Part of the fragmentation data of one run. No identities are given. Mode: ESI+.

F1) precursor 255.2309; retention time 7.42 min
m/e	81.068	85.104	99.116	111.083	115.082	121.115	123.116	125.095	127.110	129.088	139.148	153.127	157.133	172.098	173.102	219.209	237.218	255.227
Abund	59	36	55	34	43	38	50	58	35	68	43	60	37	92	34	45	100	91

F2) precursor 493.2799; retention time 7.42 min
m/e	82.025	101.878	109.028	133.084	189.040	262.160	280.209	281.244	286.308	353.271	391.337	404.952	413.016	413.324	414.326	415.325	451.380	493.278
Abund	6	6	5	6	9	7	7	18	6	7	9	8	6	100	55	13	7	9

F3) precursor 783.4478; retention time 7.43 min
m/e	89.065	111.042	137.058	249.167	267.037	269.247	307.303	411.196	414.326	439.207	473.198	475.194	515.266	527.130	653.158	733.096	781.427	783.446
Abund	39	37	32	30	39	29	28	33	33	30	100	33	32	29	27	38	29	89

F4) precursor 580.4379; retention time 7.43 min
m/e	133.087	177.112	208.112	213.188	219.209	237.214	281.247	282.251	299.199	302.142	307.268	351.221	362.752	501.374	563.416	564.412	565.440	580.442
Abund	13	14	10	13	21	12	100	18	9	16	9	9	11	11	29	10	9	82

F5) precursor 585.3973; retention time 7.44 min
m/e	102.069	133.089	242.213	281.242	283.250	300.190	310.924	331.174	349.989	353.274	367.097	389.238	458.819	501.369	502.378	567.444	583.395	585.396
Abund	5	4	4	4	4	4	4	7	4	4	4	4	4	4	12	5	7	100

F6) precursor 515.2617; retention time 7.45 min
m/e	142.941	169.122	177.142	184.098	201.142	229.908	353.262	356.277	391.276	392.275	395.312	435.308	435.364	436.295	457.321	463.215	513.351	515.261
Abund	3	3	3	3	3	2	7	2	3	4	5	5	6	3	3	4	7	100

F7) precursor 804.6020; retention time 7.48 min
m/e	89.061	177.111	193.115	197.224	219.132	303.738	373.235	395.364	470.767	474.272	483.363	514.500	529.374	589.417	631.384	787.584	801.549	804.602
Abund	28	30	27	28	27	27	31	29	36	32	25	30	25	28	24	33	32	100

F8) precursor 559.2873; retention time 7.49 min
m/e	101.073	113.958	121.100	140.067	231.076	249.149	259.076	282.136	283.185	318.999	328.748	332.040	346.073	439.373	457.159	479.327	524.117	559.288
Abund	8	7	8	7	7	6	7	7	7	8	7	7	7	6	10	8	7	100

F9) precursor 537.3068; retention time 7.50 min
m/e	133.080	231.157	250.207	272.191	281.243	287.148	321.197	377.209	420.973	455.291	457.350	458.355	460.370	460.686	474.112	477.133	497.982	523.420
Abund	8	7	7	8	7	9	7	9	8	8	100	24	8	7	8	8	8	7

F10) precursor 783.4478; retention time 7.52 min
m/e	158.964	165.090	175.147	275.157	283.165	426.111	429.269	441.230	500.367	529.222	533.310	599.294	603.311	700.525	714.181	779.416	780.440	783.451
Abund	11	11	11	15	15	14	11	11	14	11	12	11	12	13	12	19	20	100

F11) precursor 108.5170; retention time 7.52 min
m/e	98.026	102.658
Abund	100	20

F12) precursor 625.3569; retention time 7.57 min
m/e	133.085	169.122	197.233	203.974	308.293	358.178	463.074	479.385	540.457	545.113	545.399	545.516	546.408	548.413	555.297	611.438	611.473	622.025
Abund	10	7	9	7	8	7	6	6	9	7	100	10	20	9	7	7	22	8

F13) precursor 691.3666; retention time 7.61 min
m/e	89.060	133.089	135.112	171.023	177.110	227.032	244.116	265.166	285.189	335.126	464.015	568.396	571.409	590.442	687.457	688.466	689.476	691.364
Abund	5	5	5	5	7	5	8	6	5	5	5	6	17	5	8	6	6	100

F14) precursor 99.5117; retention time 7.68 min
m/e	81.032
Abund	100

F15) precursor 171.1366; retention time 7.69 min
m/e	88.072	97.991	112.109	130.969	139.990	148.978	171.134
Abund	56	44	30	81	91	72	100

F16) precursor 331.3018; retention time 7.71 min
m/e	80.960	112.061	117.069	137.069	164.111	180.913	198.996	267.235	267.267	273.110	288.147	297.279	308.199	313.286	320.164	329.285	329.324	331.302
Abund	21	27	17	18	20	17	23	37	19	17	18	17	25	26	21	18	26	100

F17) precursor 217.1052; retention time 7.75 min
m/e	80.955	103.049	112.073	133.934	151.943	157.023	158.076	159.082	174.193	198.109	217.104
Abund	21	23	25	25	20	19	17	18	7	16	100

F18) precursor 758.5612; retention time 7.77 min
m/e	89.067	110.070	133.086	166.085	177.109	203.072	255.238	281.248	283.262	284.268	309.198	741.534	742.537	755.144	755.557	756.531	757.022	758.561
Abund	6	5	17	6	6	5	6	6	100	22	5	12	9	6	6	10	16	46

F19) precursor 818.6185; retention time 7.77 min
m/e	89.059	96.017	133.083	156.182	161.125	177.110	201.089	237.217	242.841	309.198	325.200	350.172	429.887	714.389	728.319	772.533	815.506	818.620
Abund	27	23	33	17	20	20	21	18	20	18	20	24	18	17	22	19	17	100

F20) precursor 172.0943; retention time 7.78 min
m/e	93.054	119.080	125.960	130.964	131.954	134.031	150.974	154.966	172.097
Abund	42	49	40	34	19	30	37	40	100

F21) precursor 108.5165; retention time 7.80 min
m/e	89.009	98.013
Abund	100	82

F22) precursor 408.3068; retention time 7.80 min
m/e	164.105	175.015	178.119	192.136	194.111	221.179	223.033	236.161	248.161	249.199	250.174	252.189	266.171	267.172	326.316	362.307	363.317	406.299
Abund	24	26	22	21	25	28	28	100	26	25	84	24	21	27	22	22	22	22

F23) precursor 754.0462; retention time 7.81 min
m/e	117.114	173.149	177.115	194.158	231.203	237.174	262.956	301.738	308.227	347.287	357.298	423.166	480.383	641.928	751.500	751.551	751.586	752.061
Abund	44	100	59	44	49	51	47	47	51	56	47	56	48	48	79	53	89	58

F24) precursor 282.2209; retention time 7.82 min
m/e	97.098	101.059	134.093	134.116	135.999	182.161	200.130	210.121	211.135	211.819	212.077	224.151	241.122	242.850	244.846	251.820	259.089	282.221
Abund	6	6	20	6	4	7	5	11	12	8	8	4	4	6	6	6	5	100

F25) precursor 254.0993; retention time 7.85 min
m/e	84.083	135.004	148.958	158.078	171.793	172.097	173.099	183.115	193.168	193.892	194.075	194.139	195.076	238.204	239.147	254.100
Abund	10	10	3	18	8	52	24	7	5	4	16	2	10	12	7	100

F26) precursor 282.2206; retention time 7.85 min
m/e	129.085	134.097	135.101	157.122	163.142	183.094	184.884	253.175	263.888	264.237	277.908	282.220
Abund	12	9	13	12	15	11	15	8	8	7	10	100

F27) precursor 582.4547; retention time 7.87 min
m/e	81.027	133.083	227.122	241.134	252.192	283.262	283.312	284.264	329.346	331.978	349.194	373.093	415.813	543.462	565.428	565.478	566.429	582.458
Abund	6	11	5	5	5	100	5	28	6	6	6	7	6	5	21	5	7	37

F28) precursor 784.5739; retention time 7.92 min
m/e	80.955	95.083	177.110	184.884	189.885	305.159	309.277	310.277	311.274	330.256	400.328	427.339	485.380	721.515	760.293	767.566	781.404	784.577
Abund	12	22	21	13	12	14	100	31	13	12	14	16	12	13	14	16	16	53

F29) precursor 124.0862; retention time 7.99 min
m/e	123.089	123.964	124.036	124.086	124.160
Abund	18	6	17	100	4

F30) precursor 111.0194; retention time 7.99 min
m/e	87.999	92.953	100.012	106.018
Abund	77	42	100	54

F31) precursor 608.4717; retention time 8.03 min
m/e	125.092	133.089	149.092	181.154	213.106	254.093	297.276	309.280	309.341	310.279	327.224	328.229	330.216	335.242	353.315	471.359	606.905	608.474
Abund	22	22	22	22	24	22	24	96	34	33	100	27	20	26	22	54	23	43

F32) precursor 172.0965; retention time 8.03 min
m/e	87.043	139.985	172.093
Abund	100	77	94

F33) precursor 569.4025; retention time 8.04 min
m/e	89.061	101.059	125.096	129.110	132.848	133.093	172.098	199.210	209.048	255.095	418.371	487.331	505.240	527.993	537.993	539.502	549.421	569.401
Abund	16	12	15	14	12	13	14	14	12	13	12	13	14	12	22	12	12	100

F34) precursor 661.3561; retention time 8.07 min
m/e	80.951	90.981	133.093	173.119	281.095	283.122	284.112	286.810	293.211	401.136	541.403	542.405	557.402	589.658	595.101	617.419	621.388	661.355
Abund	6	5	5	4	4	4	5	4	6	4	12	8	4	5	4	4	4	100

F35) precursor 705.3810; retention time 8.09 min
m/e	184.892	234.181	239.091	241.217	283.259	287.146	301.221	359.239	370.188	380.281	391.740	560.405	581.409	585.431	614.766	675.823	703.480	705.380
Abund	4	5	5	9	4	4	5	4	5	5	5	4	5	12	5	5	5	100

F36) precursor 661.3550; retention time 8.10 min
m/e	244.159	265.094	301.134	303.125	309.122	388.340	419.209	511.803	523.945	541.404	542.404	581.394	582.403	582.915	645.579	647.121	659.475	661.357
Abund	5	4	5	4	5	4	6	5	4	27	5	7	4	4	5	5	4	100

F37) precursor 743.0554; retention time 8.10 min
m/e	99.079	115.110	116.119	117.090	173.153	175.129	231.194	233.173	243.171	250.207	254.090	272.193	272.696	298.736	299.245	465.341	647.465	648.467
Abund	24	86	27	67	100	39	52	30	50	33	25	26	33	27	26	23	99	36

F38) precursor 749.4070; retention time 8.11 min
m/e	115.110	117.088	173.153	214.156	231.194	233.171	269.746	270.223	272.199	273.205	298.737	299.242	433.965	629.466	630.454	649.475	742.995	749.409
Abund	18	15	25	16	8	15	7	8	14	10	7	7	7	8	7	7	7	100

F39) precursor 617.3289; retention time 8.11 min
m/e	99.076	148.101	173.083	189.100	201.125	284.176	284.921	303.232	339.243	389.183	440.345	453.122	547.325	563.365	569.141	584.735	614.458	617.328
Abund	20	18	20	25	25	19	23	17	20	20	22	18	21	21	17	20	22	100

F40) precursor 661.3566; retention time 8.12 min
m/e	166.119	212.146	227.884	239.079	295.049	301.217	309.285	315.232	335.293	337.276	387.174	541.401	542.404	581.402	581.461	643.571	658.503	661.356
Abund	9	7	7	9	9	9	11	8	10	8	8	17	8	12	12	7	7	100

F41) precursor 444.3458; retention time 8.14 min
m/e	81.068	82.942	109.105	110.060	128.127	133.116	139.036	145.095	166.121	168.095	177.110	187.023	261.202	269.218	295.100	297.218	442.835	444.347
Abund	9	8	8	8	9	8	9	8	8	8	7	8	9	7	8	7	11	100

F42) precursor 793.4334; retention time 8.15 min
m/e	89.060	93.068	98.068	101.099	115.071	408.753	434.375	438.878	503.325	541.846	605.584	626.787	673.482	692.503	693.496	713.537	789.534	793.434
Abund	7	8	9	8	8	7	6	6	7	6	6	7	9	12	13	13	6	100

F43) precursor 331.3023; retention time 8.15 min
m/e	98.046	113.128	117.077	131.086	147.079	202.108	209.157	251.271	261.257	267.271	300.373	308.803	313.287	314.301	327.822	329.144	329.224	331.304
Abund	51	27	64	78	12	15	66	35	60	60	49	39	52	67	30	72	56	100

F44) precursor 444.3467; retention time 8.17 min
m/e	133.975	140.934	179.108	312.110	326.323	370.299	372.314	379.104	389.226	414.335	417.842	418.733	425.402	426.415	440.892	442.270	442.320	444.344
Abund	38	32	34	34	52	41	32	30	28	30	29	39	37	31	52	39	30	100

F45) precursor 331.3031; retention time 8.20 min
m/e	99.062	117.071	131.087	189.133	218.867	221.886	237.208	270.985	271.237	273.228	281.185	284.813	285.142	295.281	313.303	314.287	329.148	331.299
Abund	74	55	64	59	54	40	35	58	36	71	42	34	56	79	52	45	65	100

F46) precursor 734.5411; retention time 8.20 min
m/e	117.092	135.103	148.093	158.113	175.130	195.151	207.149	261.215	262.712	285.021	291.224	317.201	338.943	678.093	688.506	713.506	731.493	732.493
Abund	89	48	56	45	81	58	55	70	57	49	45	45	56	46	48	65	100	90

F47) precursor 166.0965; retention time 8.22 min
m/e	82.026	87.041	107.046	107.964	109.074	124.091	125.085	138.102	149.104	166.095
Abund	24	37	27	33	41	82	28	35	25	100

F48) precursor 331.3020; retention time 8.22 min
m/e	77.008	95.015	99.060	105.034	113.079	145.104	149.060	154.119	195.034	204.051	257.077	272.145	279.231	291.098	303.131	313.288	328.275	331.302
Abund	28	36	34	38	29	42	30	36	36	34	41	37	34	41	28	67	48	100

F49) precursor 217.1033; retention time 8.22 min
m/e	80.946	90.955	124.082	133.927	158.080	158.163	174.957	176.954	180.088	202.062	217.104
Abund	45	45	38	34	99	11	45	26	27	59	100

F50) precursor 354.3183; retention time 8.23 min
m/e	125.132	135.082	147.084	155.016	158.964	204.176	218.996	219.058	240.079	254.090	311.044	313.294	331.301	331.362	332.307	333.326	349.313	354.315
Abund	48	38	44	39	100	48	34	33	30	51	62	34	77	52	70	25	26	83

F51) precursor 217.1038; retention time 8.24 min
m/e	80.946	90.983	116.048	133.932	144.107	145.097	150.100	150.935	158.082	159.092	172.090	178.061	217.106
Abund	10	19	18	21	17	13	20	14	35	17	7	14	100

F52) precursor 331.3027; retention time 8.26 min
m/e	99.058	147.081	155.123	180.918	191.921	202.138	210.058	219.879	220.183	251.183	284.136	284.998	313.293	313.336	315.299	329.151	329.184	331.301
Abund	20	15	24	24	21	22	18	25	24	25	18	16	62	18	18	19	19	100

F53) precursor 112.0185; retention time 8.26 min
m/e	87.937	94.070	100.011	106.014	109.016	110.016
Abund	81	27	84	100	84	79

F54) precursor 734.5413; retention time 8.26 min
m/e	115.112	117.090	157.107	173.154	175.133	176.137	232.192	233.172	262.189	282.216	349.260	450.801	468.316	483.350	525.866	648.603	700.972	732.950
Abund	78	84	29	100	68	29	29	26	30	27	27	26	30	26	27	26	30	32

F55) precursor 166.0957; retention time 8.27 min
m/e	107.968	122.099	124.083	125.086	133.957	147.086	148.089	148.956	149.094	166.097
Abund	11	30	45	19	24	19	19	8	33	100

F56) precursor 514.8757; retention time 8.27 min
m/e	89.058	117.093	161.117	193.140	205.157	250.191	287.173	294.206	295.209	300.731	304.212	323.224	324.734	333.192	377.213	434.068	491.319	512.355
Abund	51	57	52	56	51	52	52	90	57	56	50	51	64	100	65	52	50	50

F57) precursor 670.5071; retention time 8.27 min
m/e	101.101	170.202	189.116	194.122	213.158	215.095	244.162	261.102	284.263	340.229	342.892	365.183	411.224	447.284	632.298	667.476	668.981	670.510
Abund	87	66	49	67	63	56	72	67	54	50	57	59	55	71	48	48	62	100

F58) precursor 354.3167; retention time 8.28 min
m/e	103.059	113.081	117.071	131.087	144.107	194.094	212.088	213.140	216.920	256.224	300.879	312.383	313.290	331.302	333.307	339.331	345.326	354.313
Abund	55	45	39	32	35	50	41	32	39	43	41	32	72	55	43	43	34	100

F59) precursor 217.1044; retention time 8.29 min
m/e	80.950	87.041	101.059	111.042	158.083	171.908	188.136	217.106
Abund	21	16	18	15	21	12	13	100

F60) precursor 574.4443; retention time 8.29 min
m/e	85.103	107.083	166.121	172.134	184.133	186.146	189.171	232.207	239.095	240.155	258.167	259.167	288.195	308.216	338.310	402.335	437.192	574.442
Abund	9	11	14	9	9	14	10	10	11	11	12	19	15	10	10	14	10	100

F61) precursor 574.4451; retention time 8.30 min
m/e	89.061	130.151	166.120	172.095	172.130	210.144	222.146	229.137	242.163	258.171	259.198	299.993	309.250	402.334	505.597	539.497	543.378	574.446
Abund	8	8	8	8	13	10	9	8	7	26	7	7	9	9	8	8	7	100

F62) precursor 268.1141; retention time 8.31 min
m/e	87.039	101.057	171.127	172.097	186.110	187.121	188.120	194.074	229.233	241.091	241.137	251.186	268.115
Abund	36	71	24	63	57	29	11	20	22	33	20	41	100

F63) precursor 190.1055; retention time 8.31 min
m/e	87.042	89.906	121.961	122.971	130.082	130.104	148.093	171.108	172.975	190.103
Abund	100	40	38	17	40	27	42	29	18	84

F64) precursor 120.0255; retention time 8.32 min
m/e	100.969	114.986
Abund	100	100

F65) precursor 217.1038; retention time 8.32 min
m/e	80.946	80.959	89.061	186.056	188.082	189.100	199.128	200.967	217.105
Abund	20	18	24	21	23	19	24	14	100

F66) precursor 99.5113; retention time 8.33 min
m/e	88.001	89.001
Abund	100	58

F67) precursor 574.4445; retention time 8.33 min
m/e	97.101	117.964	169.138	202.116	237.073	258.216	269.880	270.214	289.185	291.200	291.943	294.861	402.320	519.182	540.505	557.374	572.037	574.448
Abund	27	25	29	31	27	25	24	29	28	28	27	30	27	28	29	31	36	100

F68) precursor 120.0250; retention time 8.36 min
m/e	99.516	100.507	108.516	109.512	111.021	112.771
Abund	41	43	100	8	48	34

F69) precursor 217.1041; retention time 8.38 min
m/e	80.950	112.967	135.985	144.095	158.073	172.090	195.960	217.102
Abund	18	21	4	12	17	3	13	100

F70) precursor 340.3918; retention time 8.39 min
m/e	147.005	147.062	158.086	160.913	172.111	213.074	219.120	223.001	231.100	272.982	284.190	295.938	296.201	298.220	301.152	323.218	338.175	340.392
Abund	24	14	23	13	17	16	16	22	13	10	15	13	11	11	11	18	5	100

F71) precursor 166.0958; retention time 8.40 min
m/e	124.084	124.115	125.071	138.103	149.022	149.092	166.094
Abund	51	36	32	46	32	38	100

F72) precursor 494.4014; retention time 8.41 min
m/e	83.083	110.058	145.123	158.096	177.110	185.130	214.152	226.224	233.173	239.147	240.224	243.178	258.248	267.151	286.288	399.276	429.277	449.382
Abund	59	50	62	62	49	65	51	53	50	47	47	52	51	50	50	56	49	100

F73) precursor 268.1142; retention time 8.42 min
m/e	97.102	98.983	101.060	102.059	107.081	139.076	147.113	172.064	172.094	173.103	186.111	190.099	209.229	211.076	219.212	226.113	251.908	268.111
Abund	34	31	45	30	32	52	34	40	72	23	100	30	22	25	87	38	27	99

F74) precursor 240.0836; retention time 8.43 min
m/e	97.100	102.123	158.078	159.167	172.099	173.105	194.133	240.082
Abund	32	52	44	8	77	41	45	100

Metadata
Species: Homo sapiens
MS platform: maXis
Study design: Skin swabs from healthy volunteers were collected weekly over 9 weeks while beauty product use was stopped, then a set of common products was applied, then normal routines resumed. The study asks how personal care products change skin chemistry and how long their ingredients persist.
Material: skin swab, Face
Clinical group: healthy
Time: week 0
Method: C18 positive ESI, maXis Q-TOF
Treatment: personal products before study
Project: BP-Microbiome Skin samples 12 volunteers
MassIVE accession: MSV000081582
